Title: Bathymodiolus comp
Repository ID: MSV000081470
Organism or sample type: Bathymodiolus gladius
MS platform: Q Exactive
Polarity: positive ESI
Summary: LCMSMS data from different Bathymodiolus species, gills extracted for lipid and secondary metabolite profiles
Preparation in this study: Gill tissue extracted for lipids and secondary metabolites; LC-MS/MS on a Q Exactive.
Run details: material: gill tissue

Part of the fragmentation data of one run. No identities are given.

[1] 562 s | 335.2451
89.060 (11)
149.023 (6)
238.216 (58)
239.221 (5)
241.918 (6)
249.100 (6)
262.874 (23)
274.193 (100)
275.197 (7)
288.854 (5)
289.132 (11)
303.142 (12)
306.863 (27)
324.836 (6)

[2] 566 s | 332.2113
98.985 (15)
260.875 (4)
268.263 (12)
269.267 (30)
270.270 (100)
271.273 (10)
304.865 (5)
332.212 (49)

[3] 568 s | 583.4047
59.050 (14)
99.045 (4)
101.060 (100)
117.092 (3)

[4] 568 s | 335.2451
89.060 (8)
238.216 (55)
241.918 (7)
262.874 (19)
274.193 (100)
275.197 (7)
288.853 (8)
289.132 (12)
298.873 (5)
303.142 (9)
306.864 (22)
307.143 (5)

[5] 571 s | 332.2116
98.985 (16)
260.875 (4)
268.263 (11)
269.267 (26)
270.270 (100)
271.273 (10)
304.865 (4)
332.212 (46)

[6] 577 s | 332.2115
98.985 (15)
260.875 (5)
268.263 (12)
269.267 (29)
270.270 (100)
271.273 (10)
304.865 (5)
332.212 (51)

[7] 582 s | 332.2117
98.985 (15)
260.875 (4)
268.264 (11)
269.267 (27)
270.270 (100)
271.273 (9)
304.864 (4)
332.212 (47)

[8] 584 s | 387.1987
59.050 (4)
59.061 (22)
60.082 (11)
149.023 (19)
212.952 (14)
247.095 (6)
256.943 (10)
263.089 (8)
274.953 (48)
287.146 (100)
288.151 (5)
297.168 (4)
355.072 (4)
387.197 (61)

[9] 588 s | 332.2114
98.985 (13)
260.874 (4)
268.263 (11)
269.267 (27)
270.270 (100)
271.273 (9)
304.865 (6)
332.212 (48)

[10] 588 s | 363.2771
59.050 (3)
266.248 (100)
267.251 (6)
297.065 (4)
302.224 (92)
303.228 (6)
327.301 (4)
336.804 (4)
363.280 (3)

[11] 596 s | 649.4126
91.054 (2)
191.237 (1)
272.292 (1)
356.747 (2)
420.964 (2)
457.226 (2)
603.408 (2)
627.626 (2)
649.414 (100)

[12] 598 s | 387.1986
59.050 (5)
59.061 (22)
60.082 (9)
149.023 (22)
212.953 (14)
229.105 (5)
247.094 (8)
256.943 (10)
263.089 (5)
274.953 (57)
287.147 (100)
288.151 (4)
297.168 (4)
387.197 (67)

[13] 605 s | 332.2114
98.985 (15)
260.875 (4)
268.263 (12)
269.267 (29)
270.270 (100)
271.273 (10)
304.865 (4)
332.212 (43)

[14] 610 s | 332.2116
98.985 (15)
260.875 (4)
268.263 (12)
269.267 (27)
270.270 (100)
271.273 (10)
304.865 (5)
332.212 (43)

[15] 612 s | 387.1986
59.050 (6)
59.061 (26)
60.082 (11)
149.023 (24)
212.952 (13)
229.104 (4)
247.095 (7)
256.942 (8)
263.089 (7)
274.953 (65)
287.146 (100)
288.151 (4)
297.167 (5)
387.197 (56)

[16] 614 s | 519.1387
73.047 (8)
91.058 (29)
149.045 (12)
167.056 (56)
223.063 (7)
225.043 (3)
239.095 (10)
281.051 (12)
299.062 (100)
300.062 (14)
344.976 (28)
359.028 (12)
447.292 (4)

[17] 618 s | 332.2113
98.985 (16)
260.875 (4)
268.263 (11)
269.267 (28)
270.270 (100)
271.273 (10)
304.864 (5)
332.212 (43)

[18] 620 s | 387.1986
59.050 (6)
59.061 (18)
60.082 (8)
89.060 (5)
149.023 (25)
212.952 (16)
247.094 (6)
256.943 (11)
263.089 (5)
274.953 (54)
287.146 (100)
288.150 (8)
297.168 (6)
387.197 (65)

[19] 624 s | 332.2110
98.985 (14)
260.875 (4)
268.263 (11)
269.267 (29)
270.270 (100)
271.273 (10)
304.865 (5)
332.212 (42)

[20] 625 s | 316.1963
178.867 (7)
240.866 (15)
254.212 (83)
254.248 (86)
255.215 (23)
255.251 (24)
256.227 (80)
257.880 (24)
258.877 (100)
270.270 (7)
284.856 (24)
288.843 (55)
301.870 (15)
302.867 (98)

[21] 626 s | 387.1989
59.061 (21)
60.081 (11)
149.023 (24)
212.952 (13)
247.093 (9)
256.942 (9)
263.089 (7)
274.953 (51)
287.146 (100)
288.150 (5)
297.167 (4)
387.197 (60)

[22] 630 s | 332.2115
98.985 (14)
260.875 (4)
268.263 (11)
269.267 (27)
270.270 (100)
271.273 (9)
304.865 (4)
332.212 (40)

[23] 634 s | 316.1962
178.866 (8)
240.866 (13)
254.212 (75)
254.248 (84)
255.214 (22)
255.251 (19)
256.227 (75)
257.880 (22)
258.877 (94)
270.270 (10)
284.856 (27)
288.843 (55)
301.871 (18)
302.867 (100)

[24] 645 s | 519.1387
73.047 (8)
91.058 (31)
149.045 (14)
167.055 (40)
223.064 (4)
225.044 (3)
239.095 (9)
281.050 (10)
299.061 (100)
300.062 (13)
344.976 (25)
359.029 (14)
429.283 (5)

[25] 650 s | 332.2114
98.985 (16)
260.875 (4)
268.263 (12)
269.267 (28)
270.270 (100)
271.273 (11)
304.865 (5)
332.212 (49)

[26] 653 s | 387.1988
59.050 (5)
59.061 (17)
60.082 (9)
89.060 (4)
149.023 (26)
212.952 (15)
247.095 (6)
256.942 (13)
263.090 (6)
274.953 (55)
287.146 (100)
297.168 (5)
387.197 (62)

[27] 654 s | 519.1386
73.047 (7)
91.058 (37)
149.045 (13)
167.055 (44)
223.065 (3)
225.042 (3)
239.094 (9)
281.051 (11)
299.061 (100)
300.062 (9)
344.977 (29)
359.027 (10)
415.035 (4)

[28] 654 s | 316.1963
226.843 (8)
240.866 (18)
254.212 (90)
254.248 (84)
255.214 (22)
255.251 (21)
256.227 (78)
257.880 (21)
258.877 (100)
270.269 (9)
284.856 (26)
288.843 (59)
301.870 (18)
302.867 (96)

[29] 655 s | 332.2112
98.985 (16)
260.875 (5)
268.263 (12)
269.267 (28)
270.270 (100)
271.273 (10)
304.865 (6)
332.212 (51)

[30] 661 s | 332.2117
98.985 (14)
260.875 (3)
268.264 (11)
269.267 (29)
270.270 (100)
271.273 (9)
304.865 (4)
332.213 (41)
